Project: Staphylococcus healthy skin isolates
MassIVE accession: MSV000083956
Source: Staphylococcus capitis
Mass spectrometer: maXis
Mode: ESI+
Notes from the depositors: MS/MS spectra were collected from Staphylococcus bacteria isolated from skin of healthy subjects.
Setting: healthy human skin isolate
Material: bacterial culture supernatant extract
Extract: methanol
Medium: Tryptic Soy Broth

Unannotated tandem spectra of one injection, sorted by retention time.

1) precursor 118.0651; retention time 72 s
# m/z height
91.055 3
118.065 100

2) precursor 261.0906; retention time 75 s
# m/z height
86.099 56
129.103 41
130.051 52
150.053 27
157.133 93
167.081 92
185.128 41
195.077 49
213.074 30
213.091 36
227.099 36
231.152 23
244.122 24
244.164 100

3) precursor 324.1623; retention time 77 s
# m/z height
86.094 14
111.057 17
120.082 32
156.096 14
174.114 16
183.154 46
211.144 14
219.146 20
226.153 19
229.152 49
244.159 14
255.149 17
266.134 14
272.136 100

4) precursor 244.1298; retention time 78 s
# m/z height
84.084 12
86.099 29
104.053 12
120.076 22
147.078 38
147.120 14
170.061 14
197.142 14
199.138 17
217.133 24
222.117 18
225.129 12
229.120 19
244.127 100

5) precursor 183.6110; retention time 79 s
# m/z height
86.072 83
86.096 65
110.074 100
111.074 44
138.064 73
139.067 60
152.071 70
157.101 54
159.969 52
165.070 92
165.105 92
172.084 94
179.133 48
182.069 53

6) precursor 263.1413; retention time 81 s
# m/z height
86.097 29
110.068 7
147.114 8
150.057 10
157.133 60
158.137 9
159.089 10
185.128 42
186.130 8
226.157 7
227.115 11
244.165 57
245.093 18
263.140 100

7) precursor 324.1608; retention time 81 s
# m/z height
110.073 13
157.099 17
166.062 22
183.150 22
210.099 12
219.154 21
223.099 11
229.118 11
229.154 40
244.163 23
269.151 14
272.135 100
292.167 11
301.161 15

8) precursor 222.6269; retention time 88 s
# m/z height
84.044 22
88.038 14
102.037 8
102.061 11
115.089 20
129.101 8
130.050 100
133.062 8
173.128 44
181.095 8
185.164 18
201.121 32
213.087 12
213.161 9

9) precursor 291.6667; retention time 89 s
# m/z height
84.045 69
129.069 63
129.105 100
180.078 37
182.082 43
188.071 100
205.091 45
212.103 36
215.116 36
215.139 44
219.158 75
240.137 53
245.157 96
247.103 57

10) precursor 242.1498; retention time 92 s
# m/z height
86.097 9
120.084 7
121.064 18
129.064 14
145.096 7
165.101 9
171.102 8
197.128 80
201.084 8
209.166 9
225.069 10
225.123 100
226.126 23
242.146 75

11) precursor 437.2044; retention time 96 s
# m/z height
136.077 5
173.134 5
203.103 100
204.108 9
207.113 11
213.122 6
235.106 8
244.130 59
245.130 13
253.123 4
323.148 7
428.253 7
429.258 5
437.204 13

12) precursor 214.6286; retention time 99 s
# m/z height
84.042 10
96.046 4
101.074 12
102.057 6
115.087 17
130.051 100
131.053 6
147.072 6
157.133 15
183.143 4
185.131 24
199.111 5

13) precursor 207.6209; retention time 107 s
# m/z height
84.038 14
87.106 9
110.071 11
115.088 27
130.051 100
131.058 23
143.120 74
146.059 9
166.097 9
169.084 9
171.115 9
172.118 12
181.095 16
189.080 9

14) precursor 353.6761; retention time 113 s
# m/z height
110.072 64
120.076 42
127.089 35
129.102 41
136.078 29
175.092 37
185.128 39
203.085 31
235.107 100
236.108 30
244.167 40
260.197 26
263.105 39
352.151 32

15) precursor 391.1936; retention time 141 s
# m/z height
104.053 46
120.083 22
173.129 24
217.130 44
244.165 82
245.122 29
245.171 27
248.095 75
255.126 24
322.172 34
373.181 55
373.681 27
382.186 100
382.686 40

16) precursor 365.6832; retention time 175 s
# m/z height
116.069 5
120.079 6
167.082 70
168.084 14
215.086 24
217.134 28
226.152 8
229.156 18
243.082 13
244.166 100
245.129 13
245.165 13
247.143 7
340.134 17

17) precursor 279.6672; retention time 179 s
# m/z height
120.082 100
121.080 13
141.102 6
166.089 50
167.120 13
169.136 22
171.147 67
172.149 9
182.121 9
197.127 18
199.144 40
200.146 11
201.139 8
263.136 15

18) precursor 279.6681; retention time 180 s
# m/z height
120.082 100
121.080 12
166.087 55
167.119 12
169.132 11
171.150 54
183.134 34
195.116 14
197.131 30
198.132 13
199.122 17
199.145 44
263.144 26
264.142 13

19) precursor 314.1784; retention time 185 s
# m/z height
86.096 31
120.080 12
132.104 14
155.084 14
217.132 95
218.140 17
229.153 35
230.156 10
245.130 100
246.135 10
249.127 13
257.125 12
302.113 9
302.150 26

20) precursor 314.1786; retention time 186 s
# m/z height
86.089 31
120.069 42
126.097 36
169.093 29
194.117 32
198.115 29
202.139 31
217.132 100
218.148 49
230.153 32
241.188 30
245.127 47
274.153 30
303.108 29

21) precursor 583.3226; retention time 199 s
# m/z height
116.069 50
183.150 19
203.100 20
215.140 25
229.157 25
230.115 100
231.098 21
244.125 22
245.130 22
288.117 30
326.171 18
334.177 31
337.218 23
410.211 22

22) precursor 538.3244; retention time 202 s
# m/z height
116.069 8
214.117 6
215.139 100
216.141 12
229.155 12
231.161 5
244.125 4
316.183 4
328.217 9
538.319 19

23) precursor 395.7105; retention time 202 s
# m/z height
86.096 11
116.066 12
120.082 22
136.072 13
155.080 14
217.133 27
229.154 100
233.129 17
237.135 15
245.127 28
261.127 25
290.152 15
302.144 10
394.174 10

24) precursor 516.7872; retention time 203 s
# m/z height
116.071 42
171.148 21
197.128 10
199.107 8
199.145 16
217.132 16
227.101 18
229.155 23
245.113 100
246.117 26
342.182 9
343.176 9
344.180 47
345.183 18

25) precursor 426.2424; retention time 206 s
# m/z height
116.075 9
215.138 31
219.115 12
229.153 100
230.161 14
251.147 9
263.142 27
279.142 14
298.180 36
301.118 11
309.159 10
360.189 25
395.269 11
397.248 21

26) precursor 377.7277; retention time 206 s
# m/z height
116.072 18
120.081 11
229.130 13
229.156 100
230.158 10
235.099 10
263.138 12
265.159 12
282.185 15
290.134 13
296.191 20
330.185 9
360.196 15
376.216 9

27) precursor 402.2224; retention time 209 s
# m/z height
116.073 100
118.090 30
185.126 23
195.110 21
197.123 35
214.156 16
225.121 20
229.152 29
243.134 54
251.145 22
294.150 17
358.198 19
400.249 19
402.220 55

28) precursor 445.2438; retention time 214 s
# m/z height
116.068 22
136.074 18
173.129 15
217.133 36
229.151 57
230.161 11
235.144 100
236.148 13
244.129 15
245.127 35
263.138 72
286.175 28
383.223 48
399.202 19

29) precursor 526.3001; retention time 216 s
# m/z height
116.070 31
120.083 9
158.076 9
215.138 49
216.142 10
227.154 27
229.155 51
230.156 12
244.127 10
312.169 31
395.229 20
396.231 14
524.280 19
526.302 100

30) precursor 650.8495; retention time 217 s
# m/z height
116.073 14
183.150 12
197.127 22
201.124 16
211.145 20
215.136 12
229.154 48
230.115 100
244.130 51
245.120 36
310.210 15
337.225 14
344.181 17
463.252 14

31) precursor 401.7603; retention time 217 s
# m/z height
116.070 41
117.072 17
118.077 28
133.086 17
183.158 17
211.140 23
217.127 18
221.103 19
229.151 100
230.163 30
249.101 69
251.157 32
362.180 35
364.226 18

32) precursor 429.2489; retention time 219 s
# m/z height
116.074 19
171.095 16
174.055 16
183.153 21
215.143 23
227.157 45
229.152 100
230.161 16
290.160 21
298.173 65
299.101 55
316.170 14
427.276 22
429.250 85

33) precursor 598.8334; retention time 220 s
# m/z height
183.148 20
227.098 21
229.118 20
229.157 52
244.130 31
245.113 61
245.125 53
271.173 23
342.181 43
343.186 25
344.180 100
345.182 25
455.268 26
583.316 34

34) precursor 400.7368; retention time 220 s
# m/z height
85.031 5
116.071 100
117.074 8
136.072 10
162.096 7
211.139 5
215.135 5
233.125 14
261.124 6
275.173 10
303.175 7
334.178 5
362.182 26
363.193 7

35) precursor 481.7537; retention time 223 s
# m/z height
116.066 63
120.081 24
171.115 34
217.137 20
223.105 27
227.103 58
229.149 84
230.110 23
244.129 100
317.146 22
327.174 23
445.253 20
460.268 24
480.245 23

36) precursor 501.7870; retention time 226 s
# m/z height
86.099 12
136.076 15
185.166 13
213.160 40
215.134 10
217.131 16
229.153 100
230.121 14
230.154 17
245.131 17
286.172 13
376.226 14
383.237 31
478.274 10

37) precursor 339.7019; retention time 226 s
# m/z height
95.088 5
116.071 100
165.102 6
185.104 18
207.067 6
209.114 6
212.114 41
213.114 7
287.120 6
295.108 7
307.186 7
325.203 32
326.203 6
338.146 6

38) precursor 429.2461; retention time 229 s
# m/z height
116.069 7
158.081 15
159.090 12
171.092 8
215.140 10
216.143 9
227.154 41
228.158 13
229.150 8
270.163 9
298.177 27
312.169 7
316.167 30
429.250 100

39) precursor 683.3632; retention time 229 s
# m/z height
229.153 14
230.114 100
231.113 16
243.135 4
327.192 5
355.184 6
454.255 4
683.358 10

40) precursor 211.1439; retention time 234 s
# m/z height
98.061 14
114.087 5
119.078 6
119.944 2
167.066 13
167.111 5
168.061 8
168.101 5
174.125 8
185.071 28
186.069 4
195.085 4
211.141 100

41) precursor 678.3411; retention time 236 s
# m/z height
183.148 37
211.142 29
229.155 32
230.112 16
244.132 19
245.115 15
245.134 16
258.062 38
261.125 17
325.139 100
326.210 21
353.132 36
563.271 30
678.338 96

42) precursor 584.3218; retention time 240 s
# m/z height
183.148 38
211.146 56
229.157 49
231.123 84
242.150 37
245.113 73
259.117 68
263.138 40
326.207 100
342.185 38
344.179 34
356.170 52
360.187 75
469.256 66

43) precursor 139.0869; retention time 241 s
# m/z height
110.081 20
121.073 27
139.084 100

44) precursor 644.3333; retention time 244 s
# m/z height
180.119 11
183.150 18
212.109 12
227.104 18
229.153 100
230.161 23
244.124 12
298.157 11
306.135 12
326.208 12
340.186 15
341.167 18
342.188 16
344.189 15

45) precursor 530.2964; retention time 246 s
# m/z height
157.094 11
184.141 14
213.089 11
227.125 22
229.154 100
230.160 35
233.143 14
267.108 11
273.130 21
280.086 11
348.193 14
356.234 11
399.204 13
530.296 54

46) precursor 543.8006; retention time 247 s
# m/z height
116.071 100
120.053 9
183.150 7
229.156 46
230.111 7
233.143 19
261.134 10
274.095 8
285.122 7
301.077 6
326.211 7
337.157 9
358.187 9
537.291 8

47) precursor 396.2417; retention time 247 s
# m/z height
110.071 10
185.109 30
193.102 13
196.102 12
212.117 36
229.158 100
230.142 15
280.176 11
281.226 10
308.136 13
323.174 11
325.200 16
353.193 28
354.202 11

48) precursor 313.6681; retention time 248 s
# m/z height
116.071 72
160.051 7
178.063 22
183.151 12
188.048 9
206.057 36
211.122 5
211.147 7
217.077 6
273.135 100
274.137 18
301.130 63
302.134 13

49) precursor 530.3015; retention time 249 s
# m/z height
120.081 20
127.085 15
155.085 15
164.101 13
174.091 12
183.150 21
215.137 37
229.150 100
230.104 12
230.160 15
232.117 12
302.208 13
337.220 12
530.299 55

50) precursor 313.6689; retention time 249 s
# m/z height
116.069 26
160.051 7
178.060 13
183.148 6
188.047 16
200.155 6
206.058 16
255.125 5
273.133 100
274.101 4
274.139 5
295.225 7
301.131 42
302.134 6

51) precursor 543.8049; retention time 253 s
# m/z height
116.071 100
229.155 33
233.138 23
245.103 6
245.131 6
246.130 4
261.115 4
261.138 13
283.104 4
326.199 5
392.173 6

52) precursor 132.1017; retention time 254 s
# m/z height
86.098 13
132.103 100

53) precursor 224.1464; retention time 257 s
# m/z height
97.037 19
195.143 16
201.131 100
206.121 11
224.149 68

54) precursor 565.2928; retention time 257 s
# m/z height
104.055 17
116.069 44
193.095 28
199.107 20
199.144 51
217.136 18
221.085 29
227.105 18
230.111 100
245.116 49
299.141 23
344.181 55
427.269 18
468.227 20

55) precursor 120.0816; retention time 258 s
# m/z height
119.139 4
120.061 16
120.082 100
120.268 6
120.571 6

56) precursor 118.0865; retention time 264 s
# m/z height
118.059 13
118.088 100

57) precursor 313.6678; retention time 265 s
# m/z height
86.100 22
116.071 70
117.074 38
146.036 9
183.052 10
189.028 9
206.052 12
206.078 7
231.125 23
232.132 8
273.134 100
274.135 11
295.219 9
301.126 38

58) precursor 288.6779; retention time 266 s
# m/z height
116.073 100
159.080 22
159.119 14
170.065 16
176.986 7
183.083 23
194.118 22
197.118 22
225.148 20
251.134 18
251.155 23
258.109 16
272.128 25
287.146 16

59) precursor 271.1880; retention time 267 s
# m/z height
145.104 8
166.122 6
209.113 10
211.061 10
211.139 11
212.132 8
217.146 6
225.146 7
227.089 8
229.217 7
240.116 8
240.194 9
244.137 9
271.188 100

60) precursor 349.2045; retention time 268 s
# m/z height
211.130 18
211.151 23
214.879 18
229.155 100
230.162 21
231.125 41
233.172 24
259.110 28
295.231 17
301.109 23
301.989 17
316.099 18
331.257 24
336.155 19
